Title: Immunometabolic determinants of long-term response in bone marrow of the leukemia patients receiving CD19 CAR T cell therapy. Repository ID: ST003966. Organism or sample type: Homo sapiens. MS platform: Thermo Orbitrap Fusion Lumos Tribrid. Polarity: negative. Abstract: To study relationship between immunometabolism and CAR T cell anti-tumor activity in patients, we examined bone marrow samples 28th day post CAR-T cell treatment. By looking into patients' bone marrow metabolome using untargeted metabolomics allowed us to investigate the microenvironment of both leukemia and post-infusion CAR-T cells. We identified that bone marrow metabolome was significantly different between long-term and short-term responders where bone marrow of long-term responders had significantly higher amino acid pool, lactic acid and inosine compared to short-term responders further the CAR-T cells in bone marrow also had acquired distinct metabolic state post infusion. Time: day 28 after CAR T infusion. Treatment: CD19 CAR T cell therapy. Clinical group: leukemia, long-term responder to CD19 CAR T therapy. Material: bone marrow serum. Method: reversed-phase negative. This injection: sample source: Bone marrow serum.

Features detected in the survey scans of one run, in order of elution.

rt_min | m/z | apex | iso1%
13.51 | 189.8581 | 2.3e5 | -
13.52 | 236.9290 | 5.2e5 | -
13.52 | 187.8611 | 3.6e5 | -
13.52 | 469.7815 | 2.8e5 | -
13.52 | 500.7848 | 2.1e5 | -
13.52 | 257.9135 | 2.1e5 | -
13.54 | 297.8273 | 3.6e5 | -
13.54 | 275.8795 | 2.7e5 | -
13.54 | 344.8665 | 1.8e5 | -
13.55 | 219.8454 | 3.9e5 | -
13.55 | 350.8583 | 2.2e5 | -
13.55 | 466.7947 | 1.9e5 | -
13.55 | 191.9364 | 1.8e5 | -
13.56 | 424.1145 | 4.3e5 | 21
13.56 | 221.8425 | 2.6e5 | -
13.56 | 303.9136 | 1.8e5 | -
13.57 | 118.9268 | 4.0e5 | -
13.57 | 199.8984 | 2.3e5 | -
13.58 | 227.8944 | 8.4e5 | -
13.58 | 342.8249 | 1.9e5 | -
13.58 | 223.9018 | 1.8e5 | -
13.59 | 135.9020 | 6.9e5 | -
13.59 | 252.9163 | 4.2e5 | -
13.59 | 197.9024 | 2.7e5 | -
13.59 | 242.8875 | 2.7e5 | -
13.59 | 122.8941 | 2.3e5 | -
13.59 | 137.8990 | 2.2e5 | -
13.59 | 219.8625 | 2.2e5 | -
13.60 | 217.8655 | 1.3e6 | -
13.60 | 414.0857 | 7.7e5 | 17
13.60 | 274.8587 | 1.9e5 | -
13.60 | 265.8508 | 1.8e5 | -
13.61 | 144.9918 | 5.7e5 | -
13.61 | 494.7899 | 1.7e5 | -
13.62 | 119.9075 | 1.1e6 | -
13.62 | 101.9411 | 8.1e5 | 9
13.63 | 241.9136 | 1.7e5 | -
13.64 | 165.8945 | 3.7e5 | -
13.64 | 130.9365 | 2.6e5 | -
13.64 | 231.8849 | 2.2e5 | -
13.64 | 283.8559 | 1.7e5 | -
13.65 | 163.8974 | 1.0e6 | -
13.65 | 213.9186 | 2.4e5 | -
13.65 | 174.9263 | 1.9e5 | -
13.66 | 121.9046 | 4.5e5 | -
13.66 | 116.9215 | 1.7e5 | -
13.69 | 407.7816 | 5.1e5 | 20
13.69 | 294.8308 | 3.0e5 | -
13.69 | 246.8639 | 2.7e5 | -
13.69 | 116.9223 | 2.5e5 | -
13.69 | 174.8639 | 1.8e5 | -
13.70 | 290.8538 | 6.9e5 | 13
13.70 | 212.9108 | 6.1e5 | -
13.71 | 116.9304 | 3.9e5 | -
13.72 | 475.7690 | 1.8e5 | -
13.73 | 118.9325 | 5.7e5 | -
13.73 | 162.9825 | 2.5e5 | -
13.78 | 119.9074 | 9.4e5 | -
13.79 | 125.8732 | 1.1e6 | -
13.79 | 160.8421 | 1.0e6 | -
13.79 | 162.8391 | 9.8e5 | -
13.79 | 153.8686 | 9.7e5 | -
13.79 | 157.8631 | 9.3e5 | -
13.79 | 257.8193 | 8.2e5 | -
13.79 | 255.8223 | 7.5e5 | -
13.79 | 243.7905 | 7.1e5 | -
13.79 | 193.8157 | 7.0e5 | -
13.79 | 127.8702 | 6.5e5 | -
13.79 | 163.8470 | 5.4e5 | -
13.79 | 161.8500 | 4.9e5 | -
13.79 | 219.8455 | 4.8e5 | -
13.79 | 179.8412 | 4.7e5 | -
13.79 | 159.8601 | 4.7e5 | -
13.79 | 174.8872 | 3.4e5 | -
13.79 | 177.8449 | 3.2e5 | -
13.79 | 181.8379 | 3.0e5 | -
13.79 | 259.8162 | 3.0e5 | -
13.79 | 221.8425 | 3.0e5 | -
13.79 | 253.8194 | 3.0e5 | -
13.79 | 164.8361 | 2.9e5 | -
13.79 | 203.8444 | 2.9e5 | -
13.79 | 280.8248 | 2.7e5 | -
13.79 | 188.9077 | 2.6e5 | -
13.79 | 196.8114 | 2.5e5 | -
13.79 | 273.8272 | 2.1e5 | -
13.79 | 165.8440 | 1.9e5 | -
13.79 | 225.7986 | 1.9e5 | -
13.79 | 236.8352 | 1.7e5 | -
13.79 | 117.9322 | 1.7e5 | -
13.80 | 241.7936 | 1.2e6 | -
13.80 | 295.7366 | 1.1e6 | 13
13.80 | 251.8223 | 7.7e5 | -
13.80 | 155.8657 | 6.4e5 | -
13.80 | 277.7701 | 6.3e5 | -
13.80 | 279.7672 | 6.0e5 | -
13.80 | 406.0540 | 5.3e5 | 20
13.80 | 404.0569 | 4.8e5 | 20
13.80 | 306.7501 | 4.0e5 | 20
13.80 | 323.7528 | 3.7e5 | -
13.80 | 214.8325 | 2.9e5 | -
13.80 | 406.6758 | 2.4e5 | 39
13.80 | 275.8241 | 2.2e5 | -
13.80 | 368.7499 | 2.2e5 | -
13.80 | 281.7641 | 2.0e5 | -
13.80 | 222.8300 | 2.0e5 | -
13.80 | 301.8050 | 1.9e5 | -
13.81 | 341.7190 | 1.2e6 | 23
13.81 | 325.7497 | 1.9e5 | -
13.81 | 224.8270 | 1.9e5 | -
13.81 | 345.7134 | 1.7e5 | -
13.82 | 423.6785 | 4.3e5 | 31
13.83 | 136.8917 | 1.2e6 | -
13.83 | 173.8713 | 4.3e5 | -
13.83 | 246.8865 | 4.2e5 | -
13.83 | 161.9136 | 3.8e5 | -
13.83 | 198.8623 | 2.3e5 | -
13.84 | 387.7014 | 1.2e6 | 33
13.84 | 199.8510 | 1.2e6 | -
13.84 | 224.8613 | 1.2e6 | -
13.84 | 416.7045 | 1.0e6 | 36
13.84 | 218.8525 | 9.1e5 | -
13.84 | 338.7611 | 8.9e5 | 29
13.84 | 487.6269 | 6.6e5 | -
13.84 | 299.7765 | 6.6e5 | -
13.84 | 361.7765 | 5.9e5 | 28
13.84 | 314.7845 | 5.5e5 | 21
13.84 | 145.9237 | 5.1e5 | 9
13.84 | 101.9338 | 5.0e5 | -
13.84 | 234.8200 | 4.9e5 | -
13.84 | 135.8948 | 4.5e5 | -
13.84 | 212.9108 | 4.3e5 | -
13.84 | 438.6868 | 4.2e5 | 43
13.84 | 257.8465 | 3.7e5 | -
13.84 | 488.6281 | 3.7e5 | 42
13.84 | 133.9236 | 3.3e5 | -
13.84 | 285.7810 | 2.9e5 | -
13.84 | 201.8590 | 2.9e5 | -
13.84 | 385.7066 | 2.7e5 | 31
13.84 | 333.7814 | 2.6e5 | -
13.84 | 200.8512 | 2.5e5 | -
13.84 | 455.6891 | 2.4e5 | -
13.84 | 113.9263 | 2.4e5 | -
13.84 | 300.7765 | 2.4e5 | -
13.84 | 396.7171 | 2.4e5 | 42
13.84 | 384.7663 | 2.4e5 | 24
13.84 | 312.8357 | 2.2e5 | -
13.84 | 516.6298 | 2.1e5 | 42
13.84 | 233.8562 | 2.0e5 | -
13.84 | 283.7814 | 2.0e5 | -
13.84 | 318.8170 | 2.0e5 | -
13.84 | 394.7561 | 1.9e5 | -
13.84 | 399.7018 | 1.8e5 | 38
13.85 | 257.8566 | 5.0e5 | -
13.85 | 259.8559 | 4.5e5 | -
13.85 | 324.7867 | 4.1e5 | -
13.85 | 433.7066 | 3.1e5 | -
13.85 | 450.7093 | 2.8e5 | 24
13.85 | 225.8614 | 2.1e5 | -
13.85 | 355.7635 | 2.1e5 | -
13.85 | 357.7821 | 1.9e5 | -
13.85 | 142.9290 | 1.9e5 | -
13.85 | 485.6321 | 1.9e5 | -
13.85 | 296.7921 | 1.8e5 | -
13.86 | 184.9160 | 2.3e5 | -
13.86 | 222.8662 | 1.8e5 | -
13.87 | 329.8386 | 4.4e5 | 20
13.87 | 341.7889 | 1.9e5 | -
13.88 | 311.8336 | 4.0e5 | -
13.89 | 378.7786 | 6.1e5 | 14
13.90 | 446.7664 | 2.0e5 | 20
13.91 | 156.9965 | 4.6e5 | -
13.93 | 173.9262 | 1.2e6 | -
13.95 | 213.9186 | 2.1e5 | -
13.96 | 307.8562 | 1.1e6 | 6
13.97 | 350.8584 | 2.2e5 | -
13.98 | 101.9412 | 7.9e5 | -
13.98 | 420.8416 | 4.8e5 | -
13.98 | 469.7815 | 1.8e5 | -
13.98 | 336.8587 | 1.7e5 | -
13.99 | 239.9030 | 1.2e6 | -
13.99 | 498.7842 | 2.6e5 | 19
13.99 | 375.8435 | 2.0e5 | -
13.99 | 389.8645 | 1.7e5 | -
13.99 | 215.8685 | 1.0e6 | -
13.99 | 154.9743 | 4.9e5 | -
13.99 | 125.8732 | 4.4e5 | -
13.99 | 163.9415 | 2.6e5 | -
13.99 | 342.8250 | 1.9e5 | -
14.00 | 197.9026 | 2.5e5 | -
14.01 | 356.8306 | 2.9e5 | -
14.02 | 227.8945 | 5.1e5 | -
14.07 | 206.9727 | 1.0e6 | -
14.07 | 135.9021 | 5.1e5 | -
14.07 | 285.9086 | 4.1e5 | -
14.08 | 365.8844 | 2.7e5 | -
14.09 | 424.1146 | 2.1e5 | -
14.18 | 315.8641 | 8.8e5 | -
14.18 | 178.9779 | 7.1e5 | -
14.18 | 217.8656 | 6.5e5 | -
14.18 | 383.8515 | 2.9e5 | 14
14.18 | 127.8703 | 2.9e5 | -
14.28 | 414.0858 | 3.1e5 | -
14.28 | 416.0828 | 2.1e5 | -
14.32 | 229.8743 | 3.6e5 | -
14.42 | 115.9208 | 6.0e5 | -
14.47 | 344.8668 | 3.1e5 | -
14.58 | 256.9552 | 3.3e5 | -
14.59 | 352.8746 | 1.9e5 | 21
14.60 | 171.9412 | 2.4e5 | -
14.71 | 197.9403 | 8.8e5 | -
14.71 | 248.9189 | 6.6e5 | -
14.71 | 154.9466 | 3.2e5 | -
14.71 | 219.8455 | 2.9e5 | -
14.74 | 196.9412 | 9.7e5 | -
14.74 | 200.9332 | 7.0e5 | -
14.74 | 278.8741 | 3.4e5 | 18
14.75 | 114.9517 | 8.8e5 | -
14.75 | 142.9466 | 5.1e5 | -
14.75 | 144.9425 | 3.3e5 | -
14.75 | 158.9786 | 3.2e5 | -
14.75 | 116.9472 | 2.9e5 | -
14.75 | 230.9560 | 2.0e5 | -
14.75 | 221.8426 | 1.9e5 | -
14.78 | 199.9363 | 5.6e5 | -
14.78 | 160.8422 | 2.8e5 | -
14.78 | 255.8223 | 2.3e5 | -
14.78 | 257.8193 | 2.2e5 | -
14.83 | 328.8947 | 2.2e5 | -
14.84 | 202.9133 | 4.1e5 | -
14.84 | 188.9077 | 4.1e5 | -
14.84 | 162.8392 | 2.6e5 | -
14.88 | 334.9115 | 2.1e5 | -
14.90 | 151.0708 | 6.7e5 | -
14.90 | 121.0444 | 3.7e5 | -
14.90 | 129.0557 | 2.8e5 | 8
14.90 | 152.1169 | 2.7e5 | -
